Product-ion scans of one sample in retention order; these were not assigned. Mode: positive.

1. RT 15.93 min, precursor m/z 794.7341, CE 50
447.1865 689
320.4460 746
272.4028 660
267.0647 668
228.4242 999
175.4940 995
114.3999 721
110.0716 712
107.4973 815
90.2006 686
90.1935 679
86.4154 755

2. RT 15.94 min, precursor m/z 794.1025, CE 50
320.3780 734
237.9745 614
228.4297 840
202.5285 637
110.0719 999
93.3103 677

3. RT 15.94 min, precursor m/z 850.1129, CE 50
784.9599 999

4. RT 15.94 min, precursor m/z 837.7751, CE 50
434.6613 203
129.1022 414
120.0806 364
110.0712 999

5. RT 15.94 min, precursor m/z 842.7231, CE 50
767.4389 999
654.3686 910
432.1974 552

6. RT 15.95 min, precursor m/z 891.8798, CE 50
767.4538 664
654.3575 999
491.2807 502

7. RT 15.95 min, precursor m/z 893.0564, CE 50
889.8220 396
880.4667 401
767.4492 999
655.3611 382
654.3616 733
582.2778 408
553.3029 363
524.2582 339

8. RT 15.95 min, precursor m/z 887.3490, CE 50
199.1095 176
129.1024 385
120.0807 300
110.0708 999

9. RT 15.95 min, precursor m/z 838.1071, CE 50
221.2144 286
158.1362 316
120.0810 355
110.0711 999

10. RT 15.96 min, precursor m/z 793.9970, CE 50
782.4617 405
129.1021 471
110.0713 999
86.0962 401

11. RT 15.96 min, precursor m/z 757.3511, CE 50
755.1033 402
655.3621 320
654.3594 999
637.3360 375
631.8489 379
628.3288 320
621.3454 361
566.3058 298
559.2781 258
553.3146 426
499.2661 306
495.2469 296
482.9558 252
467.1906 414
423.1917 237
400.1655 336

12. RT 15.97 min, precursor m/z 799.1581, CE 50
767.4421 999
728.8052 731
654.3575 966
553.3043 693
470.7617 609

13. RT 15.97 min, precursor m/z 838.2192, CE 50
788.2893 403
747.2051 280
129.1024 285
120.0805 395
110.0716 999

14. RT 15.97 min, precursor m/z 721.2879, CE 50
674.5482 902
591.5838 879
568.9052 999
539.3011 881

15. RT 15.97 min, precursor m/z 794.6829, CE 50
734.9108 547
720.6339 587
237.9817 526
139.8666 718
110.0713 999

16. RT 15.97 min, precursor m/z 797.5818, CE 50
791.4128 276
773.4296 263
772.4161 275
768.4456 375
767.4438 770
763.4347 246
750.4348 274
749.4353 406
728.9064 295
693.8813 231
655.3575 446
654.3542 999
653.3538 260
607.3578 216
595.3438 221
593.3266 219
553.3085 326
538.2228 327
524.2466 264
484.2885 239
467.1854 332
417.2165 236

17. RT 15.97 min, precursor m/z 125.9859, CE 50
108.0448 756
84.9596 999
47.9625 412

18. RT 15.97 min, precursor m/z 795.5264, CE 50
626.9259 316
568.3203 324
421.1707 304
349.6506 369
209.0152 340
191.8047 317
137.8862 397
120.0805 497
110.0714 999
106.0611 302
102.8544 340
86.0964 550
84.0804 777

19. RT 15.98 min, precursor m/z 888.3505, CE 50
129.1024 296
120.0811 324
110.0710 999
102.4948 163

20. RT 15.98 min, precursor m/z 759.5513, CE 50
538.2214 999

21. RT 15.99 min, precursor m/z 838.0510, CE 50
406.1760 300
269.8100 293
113.8646 286
110.0715 999

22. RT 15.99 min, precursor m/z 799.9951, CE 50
720.1356 701
716.1256 852
676.3458 749
654.3598 999
634.3397 579

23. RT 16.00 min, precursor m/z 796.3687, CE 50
654.3574 999
637.3374 605
607.3363 522
554.2752 545
553.3085 531

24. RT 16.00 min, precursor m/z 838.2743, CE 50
367.6815 268
239.0447 243
129.1021 331
110.0714 999

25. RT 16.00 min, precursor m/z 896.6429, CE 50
767.4440 999
749.4235 708
678.2126 769

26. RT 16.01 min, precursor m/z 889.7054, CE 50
4278.8530 900
1121.9515 827
1103.7745 761
1054.6045 819
967.6049 999
905.5867 973

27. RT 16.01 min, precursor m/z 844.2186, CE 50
772.4238 677
767.4485 728
655.3687 708
654.3524 999
553.3143 913
467.1846 636
412.2292 559

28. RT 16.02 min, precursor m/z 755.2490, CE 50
236.4971 761
199.3672 999
168.1972 763
147.2168 724
140.8876 805
91.5334 824
88.3378 880
87.0168 819

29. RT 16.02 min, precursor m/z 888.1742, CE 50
538.1417 171
129.1023 242
120.0809 271
110.0712 999

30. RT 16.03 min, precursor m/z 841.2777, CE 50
820.4831 298
813.4224 226
775.4362 176
773.4252 221
772.9287 202
772.4246 317
768.4512 381
767.4389 842
749.4414 242
726.3879 179
693.3770 207
655.3625 345
654.3562 999
637.3252 250
621.3476 179
593.3338 189
553.3085 369
538.2214 187
524.2474 242
476.2643 181
467.1876 361
412.2188 179

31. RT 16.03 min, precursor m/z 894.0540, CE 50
828.6295 539
767.4514 999
655.3691 527
654.3604 620

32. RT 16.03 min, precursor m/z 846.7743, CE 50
684.3965 999
555.4717 755
522.0916 730
497.2119 886

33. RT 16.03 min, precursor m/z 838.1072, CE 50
406.3325 365
154.1552 321
129.1022 400
125.9807 356
120.0810 587
110.0712 999

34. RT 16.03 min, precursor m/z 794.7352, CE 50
121.9714 468
110.0713 999
98.6132 472
88.6557 420
86.3363 399
86.0966 601

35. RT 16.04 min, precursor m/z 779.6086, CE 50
414.1223 999

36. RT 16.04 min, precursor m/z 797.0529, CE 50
795.1851 200
777.4318 210
772.9335 245
772.4233 266
768.4492 272
767.4423 999
749.4415 425
708.3480 215
693.3821 336
671.6053 199
656.3687 250
655.3604 281
654.3570 772
637.3190 239
566.2928 210
554.2932 302
553.3090 691
538.2247 280
524.2491 263
497.2099 200
467.1886 576
425.2145 202

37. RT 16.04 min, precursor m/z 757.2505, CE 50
752.6585 395
749.4287 476
671.1394 265
667.6460 276
658.3642 270
655.3583 416
654.3622 999
637.3256 299
554.2933 235
553.3076 440
538.2238 429
524.2498 524
501.2573 260
467.1888 405

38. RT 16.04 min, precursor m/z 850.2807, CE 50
767.4563 999
654.3577 827
604.9963 861
400.2994 832

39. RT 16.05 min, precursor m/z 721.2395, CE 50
718.8606 999
654.3667 880

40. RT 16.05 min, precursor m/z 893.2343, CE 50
767.4396 719
654.3588 999
524.2428 306

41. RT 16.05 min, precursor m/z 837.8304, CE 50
348.8951 293
163.8760 309
136.0733 345
110.0711 999

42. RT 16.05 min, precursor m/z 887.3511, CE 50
720.9849 233
184.9465 209
120.0810 468
110.0711 999

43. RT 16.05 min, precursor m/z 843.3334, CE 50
767.4481 967
760.4018 465
658.3568 451
655.3629 644
654.3557 999

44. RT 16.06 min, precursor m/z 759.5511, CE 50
654.3594 999

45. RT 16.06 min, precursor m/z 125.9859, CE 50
108.0443 999
84.9596 523
45.0379 437

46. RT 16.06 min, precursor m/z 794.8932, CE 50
624.3742 999
475.7549 861

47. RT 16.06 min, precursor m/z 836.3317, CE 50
651.0462 214
398.5429 195
231.5686 205
228.4254 222
131.6274 177
120.0812 316
110.0712 999
107.3709 175

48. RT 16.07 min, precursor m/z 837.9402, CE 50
222.8921 208
129.1028 218
120.0802 260
110.0706 999

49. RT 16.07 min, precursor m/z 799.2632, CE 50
795.1148 588
767.4442 999
714.3586 538
654.3516 843
553.3115 570
467.1888 666

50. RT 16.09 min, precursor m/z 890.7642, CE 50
867.5012 226
866.5027 427
820.4827 334
795.4109 212
772.9304 233
772.4254 336
768.4468 398
767.4407 818
749.4414 259
726.3776 188
693.3876 188
656.3595 200
655.3617 381
654.3580 999
637.3298 289
621.3415 191
554.2885 206
553.3100 454
546.2582 264
538.2284 229
484.2870 195
467.1889 340

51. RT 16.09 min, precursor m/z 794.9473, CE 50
194.6120 526
110.0711 999
98.9290 549

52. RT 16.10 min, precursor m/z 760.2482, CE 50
465.9533 999

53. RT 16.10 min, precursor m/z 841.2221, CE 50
820.4790 345
808.4390 196
772.9261 257
772.4160 413
768.4445 413
767.4401 972
750.4318 209
749.4427 346
693.3853 288
656.3691 260
655.3630 333
654.3567 999
637.3293 285
553.3056 502
538.2292 290
524.2485 248
497.2112 223
467.1888 361
466.2747 244
449.2483 217
445.2109 236
441.1940 194

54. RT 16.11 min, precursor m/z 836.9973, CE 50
372.0908 188
131.8903 213
129.1030 227
110.0711 999

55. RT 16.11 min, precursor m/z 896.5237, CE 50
813.1757 770
794.4151 730
767.4360 780
654.3574 999

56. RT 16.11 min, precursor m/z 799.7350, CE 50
772.9224 999
767.4407 825
720.3751 729
700.4183 724
680.9629 833
654.3636 740
494.2578 678

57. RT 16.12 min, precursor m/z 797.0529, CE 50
795.4181 228
791.4164 227
772.9296 210
772.4293 325
768.4446 489
767.4412 845
749.4426 285
733.4007 184
726.3918 210
693.3811 360
656.8676 202
656.3695 240
655.3608 304
654.3582 999
637.3270 190
554.2977 202
553.3093 427
538.2253 360
497.2130 204
467.1909 377
466.2762 236
400.1621 245

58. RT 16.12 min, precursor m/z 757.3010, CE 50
753.0532 295
708.3480 244
693.3834 280
656.3635 349
655.3630 496
654.3589 999
652.3549 289
637.3216 264
611.3020 240
582.2728 275
553.3152 416
538.2238 487
524.2431 360
508.2951 227
485.7602 282
467.1845 630
400.1649 319

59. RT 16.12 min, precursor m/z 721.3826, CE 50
637.3337 999

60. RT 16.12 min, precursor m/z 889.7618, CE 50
767.4476 920
654.3569 999
574.3208 917
541.9736 884
443.2609 861

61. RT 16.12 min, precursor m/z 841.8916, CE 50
820.4846 389
813.4214 223
795.4167 312
772.4251 295
768.4460 389
767.4388 759
749.4409 316
726.3880 208
709.3707 218
693.3723 209
655.3641 352
654.3542 999
637.3339 325
612.3845 206
553.3098 565
538.2233 276
524.2498 365
497.2140 306
467.1885 411
466.2785 260
445.2096 266
400.1610 260

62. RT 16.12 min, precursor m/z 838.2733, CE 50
276.1751 287
133.9846 369
120.0811 264
110.0714 999

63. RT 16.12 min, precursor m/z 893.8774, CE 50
767.4456 999
654.3615 846
613.3445 698
553.3079 760

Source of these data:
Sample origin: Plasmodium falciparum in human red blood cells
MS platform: Thermo Orbitrap Exploris 240
Sample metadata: material: red blood cells; time: 8 h; health: infected; dose: 41 µM; strain: PfD7-GFP; chromatography: HILIC; Atlantis Premier BEH Z-HILIC (100 x 2.1mm, 1.7um)
Data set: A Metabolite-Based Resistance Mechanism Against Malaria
